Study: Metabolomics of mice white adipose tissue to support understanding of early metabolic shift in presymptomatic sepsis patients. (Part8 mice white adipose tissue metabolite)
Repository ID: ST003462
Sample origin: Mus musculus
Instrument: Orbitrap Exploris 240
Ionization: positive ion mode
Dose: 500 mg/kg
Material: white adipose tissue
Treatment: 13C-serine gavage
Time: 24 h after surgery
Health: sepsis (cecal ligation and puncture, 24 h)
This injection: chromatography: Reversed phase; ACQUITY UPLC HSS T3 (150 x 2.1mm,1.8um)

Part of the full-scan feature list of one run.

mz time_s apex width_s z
397.272 834 6.2e4 4 -
540.447 835 2.9e5 7 1
528.768 835 6.4e4 12 -
700.259 836 6.2e4 18 -
119.086 836 6.0e4 4 -
308.295 836 9.3e4 5 -
565.855 838 8.4e4 33 -
326.147 838 6.8e4 47 -
503.799 838 6.5e4 22 -
481.890 838 6.2e4 18 -
308.280 838 6.0e4 10 -
281.912 839 9.9e4 186 -
511.327 839 7.5e4 5 -
760.464 839 7.4e4 11 -
143.070 839 7.2e4 12 -
543.842 839 6.8e4 12 -
196.126 839 6.3e4 8 -
199.133 839 6.2e4 7 -
496.421 840 3.5e5 7 1
244.227 840 7.5e4 8 -
319.284 840 6.4e4 11 -
230.890 840 6.3e4 14 -
670.233 840 2.3e5 45 1
521.772 840 7.4e4 17 -
350.326 840 6.9e4 22 -
253.142 840 6.3e4 22 -
359.352 840 6.0e4 12 -
521.829 841 7.2e4 35 -
556.442 841 6.6e4 7 -
135.117 842 7.9e4 91 -
106.086 842 6.8e4 14 -
154.123 842 6.6e4 43 -
380.301 842 6.4e4 8 -
654.259 842 5.6e5 47 -
452.395 842 2.8e5 9 1
609.380 842 1.0e5 42 2
257.247 842 7.3e4 54 -
649.303 843 3.0e5 47 1
568.442 843 8.5e4 7 -
331.889 843 7.6e4 54 -
477.301 843 7.5e4 16 -
279.232 843 6.8e4 53 -
256.300 843 6.1e4 7 -
67.054 843 6.1e4 9 -
573.358 843 6.0e4 6 -
303.289 844 2.5e5 7 -
632.277 844 2.5e5 47 -
213.185 844 7.5e4 67 -
507.793 845 9.5e4 84 -
631.392 845 9.4e4 28 -
434.852 845 7.8e4 39 -
420.405 845 6.3e4 12 -
143.107 845 6.0e4 12 -
408.368 845 2.1e5 7 -
391.342 846 8.8e4 5 -
272.258 846 7.0e4 8 -
300.290 846 6.2e4 16 -
127.075 847 8.2e4 37 -
379.282 847 7.3e4 11 -
230.890 847 6.7e4 4 -
364.342 848 1.4e5 8 -
347.316 848 1.3e5 9 -
187.096 848 7.6e4 18 -
579.362 848 7.4e4 20 -
89.964 848 7.0e4 12 -
446.802 848 6.0e4 21 -
518.369 849 1.2e5 11 -
601.374 849 7.6e4 14 -
543.842 849 6.0e4 7 -
655.262 849 1.6e5 49 -
361.222 849 7.1e4 53 -
297.279 850 1.9e5 9 -
337.272 850 9.7e4 17 -
103.075 850 6.5e4 16 -
491.309 851 9.1e4 55 -
137.096 851 8.7e4 99 -
148.097 851 6.1e4 10 -
190.988 851 8.6e4 5 -
524.415 851 8.6e4 7 -
123.055 851 6.6e4 7 -
511.328 851 6.3e4 6 -
135.102 851 6.0e4 15 -
535.335 852 1.0e5 58 -
554.410 852 8.3e4 22 -
196.126 852 7.5e4 28 -
489.315 852 6.9e4 7 -
225.185 852 6.2e4 11 -
471.796 853 7.0e4 10 -
111.044 853 7.0e4 7 -
121.954 853 6.8e4 5 -
653.407 853 6.4e4 13 -
185.154 854 8.4e4 21 -
319.284 854 6.5e4 8 -
207.159 854 6.5e4 70 -
129.048 854 6.2e4 13 -
700.261 854 6.0e4 5 -
420.319 855 9.3e4 24 -
96.044 855 7.3e4 36 -
615.455 855 6.1e4 6 -
153.127 855 7.0e4 30 -
518.812 855 7.0e4 14 -
167.070 855 6.6e4 5 -
207.174 855 6.6e4 29 -
431.777 855 6.4e4 6 -
469.329 856 7.3e4 32 -
88.022 856 7.2e4 38 -
394.352 856 6.9e4 11 -
434.853 856 6.6e4 9 -
347.125 856 6.5e4 13 -
469.296 857 8.9e4 28 -
193.159 857 7.7e4 20 -
600.698 857 7.3e4 11 -
533.341 857 6.1e4 7 -
193.122 857 9.1e4 157 -
163.075 857 8.0e4 94 -
472.780 857 8.0e4 51 -
244.227 857 6.7e4 13 -
245.051 857 6.5e4 11 -
313.177 858 6.9e4 14 -
168.102 858 6.6e4 35 -
440.267 858 6.5e4 5 -
199.126 859 8.7e4 136 -
760.463 859 6.6e4 15 -
633.280 859 7.9e4 39 -
287.269 859 7.2e4 5 -
549.455 859 6.9e4 14 -
549.507 860 7.3e4 32 -
297.242 860 6.4e4 12 -
67.054 860 6.4e4 3 -
85.101 861 7.2e4 7 -
114.055 861 6.2e4 24 -
93.070 861 6.2e4 17 -
457.329 862 7.8e4 9 -
199.133 862 6.6e4 26 -
591.496 862 6.1e4 29 -
716.437 863 7.8e4 22 -
380.337 863 6.4e4 26 -
233.175 863 6.2e4 7 -
175.036 863 6.1e4 6 -
337.932 863 7.2e4 42 -
97.101 863 6.8e4 17 -
489.315 863 6.6e4 9 -
475.173 864 8.0e4 13 -
467.301 864 7.9e4 10 -
481.891 864 6.9e4 36 -
213.185 864 6.6e4 14 -
183.174 865 8.3e4 70 -
511.327 865 6.9e4 3 -
407.186 865 9.3e4 9 -
143.070 865 7.2e4 27 -
506.191 865 7.1e4 9 -
125.107 865 6.1e4 3 -
341.268 866 7.8e4 8 -
197.154 866 7.6e4 59 -
444.254 867 7.5e4 5 -
225.185 867 6.3e4 5 -
371.226 867 1.0e5 14 -
229.143 867 8.5e4 30 -
402.358 867 7.7e4 6 -
356.279 868 1.6e5 7 -
206.988 868 8.5e4 14 -
285.206 868 6.8e4 24 -
172.170 868 6.7e4 22 -
144.102 868 6.7e4 30 -
187.133 868 6.4e4 18 -
269.174 868 6.3e4 10 -
553.116 869 7.5e4 12 -
88.039 869 7.4e4 21 -
439.379 869 6.4e4 25 -
87.078 869 2.2e5 14 -
282.204 869 7.6e4 22 -
250.188 869 7.2e4 5 -
215.070 869 6.8e4 15 -
595.372 870 7.3e4 11 -
265.180 870 6.9e4 11 -
210.110 870 6.2e4 17 -
694.496 871 8.9e4 24 -
397.272 871 8.0e4 23 -
158.962 871 7.7e4 13 -
637.469 871 7.1e4 7 -
152.969 871 6.8e4 8 -
326.147 871 6.3e4 26 -
175.036 871 6.1e4 5 -
551.345 871 7.5e4 8 -
350.327 871 7.3e4 17 -
119.086 872 7.7e4 18 -
85.101 872 6.2e4 23 -
144.066 872 8.1e4 105 -
246.178 872 7.8e4 30 -
106.086 872 7.3e4 13 -
129.048 872 7.3e4 14 -
313.178 873 6.6e4 12 -
471.796 873 6.0e4 5 -
513.416 874 6.9e4 18 -
517.778 874 6.9e4 7 -
380.301 874 6.9e4 13 -
614.571 874 6.5e4 6 -
141.001 874 6.0e4 4 -
684.203 874 7.4e4 18 -
70.073 874 7.0e4 5 -
268.227 874 7.0e4 28 -
587.868 874 6.6e4 14 -
114.055 876 6.0e4 11 -
719.703 876 7.1e4 5 -
334.308 877 1.1e5 15 -
313.310 877 6.5e4 27 -
67.054 877 6.3e4 13 -
565.855 878 9.6e4 30 -
319.284 878 8.4e4 13 -
361.222 878 6.9e4 10 -
279.232 878 6.7e4 30 -
103.050 878 7.4e4 40 -
156.102 878 6.0e4 15 -
230.183 879 6.6e4 5 -
528.768 879 6.4e4 26 -
804.489 880 7.0e4 11 -
448.350 880 6.8e4 36 -
848.516 880 6.7e4 5 -
207.174 880 7.1e4 15 -
472.780 881 8.0e4 28 -
215.070 881 6.1e4 14 -
503.799 882 7.0e4 20 -
314.333 882 6.9e4 9 -
366.373 882 6.6e4 5 -
393.297 882 6.0e4 5 -
331.889 883 6.4e4 11 -
623.387 883 6.3e4 6 -
125.107 884 7.5e4 8 -
96.044 884 7.0e4 10 -
477.301 884 8.6e4 41 -
609.881 884 7.2e4 10 -
220.935 884 7.2e4 14 -
551.345 884 6.3e4 7 -
142.123 886 7.1e4 4 -
184.133 886 6.3e4 16 -
355.287 886 7.0e4 9 -
617.385 886 6.3e4 8 -
104.071 887 7.7e4 10 -
423.275 887 7.3e4 9 -
168.102 887 7.0e4 8 -
345.300 887 6.5e4 5 -
556.442 887 6.5e4 8 -
192.008 887 6.4e4 15 -
97.101 887 6.0e4 9 -
431.777 888 6.7e4 3 -
700.260 888 6.8e4 7 -
155.047 889 6.9e4 6 -
701.410 889 6.4e4 7 -
445.288 889 6.4e4 7 -
233.175 889 6.1e4 12 -
412.378 890 2.8e5 8 1
367.282 890 9.3e4 6 -
380.337 890 7.6e4 10 -
206.988 890 7.2e4 5 -
489.314 890 7.9e4 13 -
384.838 890 6.7e4 7 -
446.802 891 6.8e4 23 -
287.269 891 6.7e4 29 -
129.048 891 6.4e4 9 -
422.311 893 7.4e4 12 -
313.177 893 6.1e4 5 -
609.881 893 6.0e4 4 -
631.194 895 8.5e4 5 -
242.211 895 6.5e4 5 -
143.107 895 6.5e4 13 -
628.194 895 4.1e5 8 -
305.245 895 8.2e4 4 -
512.416 895 7.9e4 30 -
268.227 895 6.6e4 7 -
206.988 896 7.0e4 5 -
130.123 897 6.0e4 5 -
